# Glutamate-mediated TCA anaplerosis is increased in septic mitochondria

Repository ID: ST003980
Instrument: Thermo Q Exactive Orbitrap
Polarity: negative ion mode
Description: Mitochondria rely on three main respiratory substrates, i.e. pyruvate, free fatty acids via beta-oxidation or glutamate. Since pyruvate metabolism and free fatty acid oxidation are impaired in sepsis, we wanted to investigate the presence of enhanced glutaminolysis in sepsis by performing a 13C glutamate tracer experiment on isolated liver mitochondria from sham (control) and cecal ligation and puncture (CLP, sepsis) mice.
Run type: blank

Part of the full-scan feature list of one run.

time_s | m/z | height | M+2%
1616 | 242.213 | 3.0e6 | -
1616 | 177.093 | 2.5e6 | -
1616 | 237.114 | 1.6e6 | -
1617 | 374.246 | 1.0e7 | -
1617 | 395.329 | 9.9e6 | -
1617 | 283.102 | 2.1e6 | -
1617 | 594.403 | 1.9e6 | -
1617 | 280.156 | 1.3e6 | -
1617 | 253.145 | 3.9e6 | -
1617 | 318.185 | 2.1e6 | -
1617 | 381.313 | 1.2e6 | -
1618 | 266.177 | 1.2e7 | -
1618 | 578.408 | 4.6e6 | -
1618 | 377.246 | 4.0e6 | -
1618 | 229.145 | 3.2e6 | -
1618 | 315.230 | 2.9e6 | -
1618 | 238.182 | 1.4e6 | -
1618 | 325.251 | 2.6e6 | -
1619 | 87.045 | 1.1e7 | -
1619 | 191.108 | 9.9e6 | -
1619 | 383.256 | 7.3e6 | -
1619 | 228.161 | 6.7e6 | -
1619 | 563.372 | 3.2e6 | -
1619 | 299.187 | 3.1e6 | -
1619 | 292.156 | 2.1e6 | -
1619 | 209.155 | 2.1e6 | -
1619 | 363.230 | 1.8e6 | -
1619 | 257.177 | 1.6e6 | -
1619 | 251.130 | 1.3e6 | -
1619 | 297.172 | 1.2e6 | -
1619 | 313.251 | 1.2e6 | -
1620 | 286.203 | 6.7e6 | -
1620 | 380.293 | 3.0e6 | -
1620 | 309.172 | 8.9e6 | -
1620 | 287.224 | 3.5e6 | -
1620 | 155.108 | 2.2e6 | -
1621 | 298.203 | 1.2e7 | -
1621 | 278.177 | 4.4e6 | -
1621 | 338.235 | 3.2e6 | -
1621 | 623.440 | 3.1e6 | -
